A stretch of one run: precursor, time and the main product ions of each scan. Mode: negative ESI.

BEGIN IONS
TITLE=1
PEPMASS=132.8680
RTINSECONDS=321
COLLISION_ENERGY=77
132.8681 100
END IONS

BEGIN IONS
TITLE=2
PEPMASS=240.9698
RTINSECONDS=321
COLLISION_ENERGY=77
59.0139 100
75.9301 5
107.9698 4
126.0407 4
END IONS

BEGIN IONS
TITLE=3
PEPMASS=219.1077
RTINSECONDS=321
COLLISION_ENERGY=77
137.1048 100
END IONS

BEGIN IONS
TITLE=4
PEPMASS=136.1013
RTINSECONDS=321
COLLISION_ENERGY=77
45.7974 5
60.1810 4
69.8643 5
105.9767 4
127.9420 4
136.1010 100
END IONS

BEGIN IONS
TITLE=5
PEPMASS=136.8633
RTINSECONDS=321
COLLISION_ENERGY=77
46.0016 9
90.0957 12
136.8630 100
END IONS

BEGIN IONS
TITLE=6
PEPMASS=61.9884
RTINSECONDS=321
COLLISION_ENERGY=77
45.9935 7
61.9885 100
END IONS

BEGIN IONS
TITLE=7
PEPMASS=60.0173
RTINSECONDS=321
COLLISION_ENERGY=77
60.0173 100
END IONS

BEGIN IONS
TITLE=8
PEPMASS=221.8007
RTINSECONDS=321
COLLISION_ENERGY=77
61.9885 47
76.7546 4
123.9023 100
127.4466 4
221.8021 13
END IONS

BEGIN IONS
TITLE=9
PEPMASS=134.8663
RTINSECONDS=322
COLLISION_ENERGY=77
84.8900 1
107.8727 1
134.8656 100
END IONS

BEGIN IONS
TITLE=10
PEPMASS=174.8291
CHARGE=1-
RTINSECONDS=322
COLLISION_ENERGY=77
61.3814 21
64.5028 18
69.0049 20
72.5583 21
174.8284 100
END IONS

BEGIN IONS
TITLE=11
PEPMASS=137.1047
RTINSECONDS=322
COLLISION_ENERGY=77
46.0016 1
90.0959 1
137.1048 100
END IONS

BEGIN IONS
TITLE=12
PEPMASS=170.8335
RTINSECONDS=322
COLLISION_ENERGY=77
112.8593 5
116.8399 5
139.9069 6
170.8335 100
END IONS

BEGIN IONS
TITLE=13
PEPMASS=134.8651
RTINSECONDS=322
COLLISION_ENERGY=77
50.0291 1
134.8656 100
END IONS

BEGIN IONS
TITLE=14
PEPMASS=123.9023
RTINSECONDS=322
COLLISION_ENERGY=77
40.7050 4
54.2006 4
57.9766 4
61.2627 4
83.4395 4
123.9023 100
END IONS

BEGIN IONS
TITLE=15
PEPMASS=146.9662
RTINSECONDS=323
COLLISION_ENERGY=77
61.9885 100
END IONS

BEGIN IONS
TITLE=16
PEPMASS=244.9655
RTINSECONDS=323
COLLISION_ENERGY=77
59.0139 100
129.3965 11
177.6661 10
198.9053 11
END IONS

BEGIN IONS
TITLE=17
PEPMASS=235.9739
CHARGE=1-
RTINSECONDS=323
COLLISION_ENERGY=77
57.0081 10
59.0139 100
71.5673 9
85.8730 9
102.4875 9
105.4317 9
123.7691 11
150.7047 8
168.5426 10
END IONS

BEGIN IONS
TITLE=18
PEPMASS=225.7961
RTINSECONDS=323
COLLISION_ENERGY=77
123.9027 31
125.8999 100
127.8970 21
164.1548 9
225.7973 23
END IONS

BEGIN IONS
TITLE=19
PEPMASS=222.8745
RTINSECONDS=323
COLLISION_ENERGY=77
50.4106 9
59.5969 9
61.9884 100
111.3646 8
145.6968 9
END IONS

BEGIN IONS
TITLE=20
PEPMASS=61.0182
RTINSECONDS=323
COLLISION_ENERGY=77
61.0182 100
END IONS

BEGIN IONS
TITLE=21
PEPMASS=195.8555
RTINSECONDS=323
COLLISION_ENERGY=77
45.9936 5
61.9885 100
END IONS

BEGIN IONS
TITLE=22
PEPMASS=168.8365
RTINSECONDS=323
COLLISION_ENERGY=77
41.9991 9
73.1648 9
93.9771 9
168.8366 100
END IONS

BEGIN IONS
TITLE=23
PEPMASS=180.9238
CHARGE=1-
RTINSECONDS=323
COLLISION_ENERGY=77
41.0146 14
83.0253 100
98.9837 7
112.9231 10
180.9241 19
END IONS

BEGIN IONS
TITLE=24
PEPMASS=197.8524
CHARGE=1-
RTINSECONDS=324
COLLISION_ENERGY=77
61.9885 100
197.8525 4
END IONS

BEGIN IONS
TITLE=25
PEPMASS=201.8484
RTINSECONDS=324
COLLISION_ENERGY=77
56.0820 4
59.0140 25
61.9885 100
148.3668 4
END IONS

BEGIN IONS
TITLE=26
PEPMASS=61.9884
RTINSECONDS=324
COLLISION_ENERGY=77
45.9935 6
61.9885 100
END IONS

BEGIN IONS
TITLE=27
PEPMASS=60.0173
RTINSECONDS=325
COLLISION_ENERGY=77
59.0142 1
60.0173 100
END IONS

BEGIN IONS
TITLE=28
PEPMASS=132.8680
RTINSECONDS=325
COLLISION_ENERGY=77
53.1807 1
53.5484 1
56.3352 1
60.8343 1
63.4235 1
65.4437 1
106.0515 1
132.8681 100
END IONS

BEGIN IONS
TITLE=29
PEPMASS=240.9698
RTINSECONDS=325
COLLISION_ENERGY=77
59.0140 100
END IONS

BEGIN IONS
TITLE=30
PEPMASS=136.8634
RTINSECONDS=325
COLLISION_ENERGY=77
46.0017 5
88.0799 4
90.0956 8
136.8631 100
END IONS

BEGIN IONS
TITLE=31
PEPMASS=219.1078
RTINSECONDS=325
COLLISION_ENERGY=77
49.5473 7
59.0139 9
69.2091 6
74.3263 6
79.7882 6
94.5816 6
102.4246 6
137.1048 100
END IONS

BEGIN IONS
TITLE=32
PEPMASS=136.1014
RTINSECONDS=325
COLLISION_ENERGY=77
57.0055 8
94.8715 7
102.9461 7
128.0116 8
136.1011 100
END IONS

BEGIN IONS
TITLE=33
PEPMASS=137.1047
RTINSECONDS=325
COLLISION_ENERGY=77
90.0961 1
137.1048 100
END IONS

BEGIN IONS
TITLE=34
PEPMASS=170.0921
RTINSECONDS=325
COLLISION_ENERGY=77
72.0093 45
97.0759 9
109.0760 11
153.0656 100
170.0922 56
END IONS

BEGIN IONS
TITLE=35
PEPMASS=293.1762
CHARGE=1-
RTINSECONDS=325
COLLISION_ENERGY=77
220.1473 49
221.1553 100
236.1056 49
275.7086 6
END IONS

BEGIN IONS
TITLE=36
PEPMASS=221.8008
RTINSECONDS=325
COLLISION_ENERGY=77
61.9884 43
67.2248 4
80.6893 4
123.9022 100
221.8008 5
END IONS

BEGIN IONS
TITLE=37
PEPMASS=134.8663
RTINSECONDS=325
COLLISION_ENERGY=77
63.9073 1
81.0047 1
134.8656 100
END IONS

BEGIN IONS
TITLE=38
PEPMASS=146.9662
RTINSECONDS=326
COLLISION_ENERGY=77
61.9885 100
END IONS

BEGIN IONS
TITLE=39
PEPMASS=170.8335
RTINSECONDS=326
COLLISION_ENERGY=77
40.5088 6
64.7915 6
87.0806 7
170.8336 100
END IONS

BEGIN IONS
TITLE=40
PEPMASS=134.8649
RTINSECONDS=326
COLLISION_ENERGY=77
134.8657 100
134.8939 1
END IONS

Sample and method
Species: Escherichia coli
Mass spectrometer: Thermo Orbitrap Exploris 240
Material: bacterial cell pellet
Strain: clinical isolate
Treatment: untreated growth control
Time: 4 h
Data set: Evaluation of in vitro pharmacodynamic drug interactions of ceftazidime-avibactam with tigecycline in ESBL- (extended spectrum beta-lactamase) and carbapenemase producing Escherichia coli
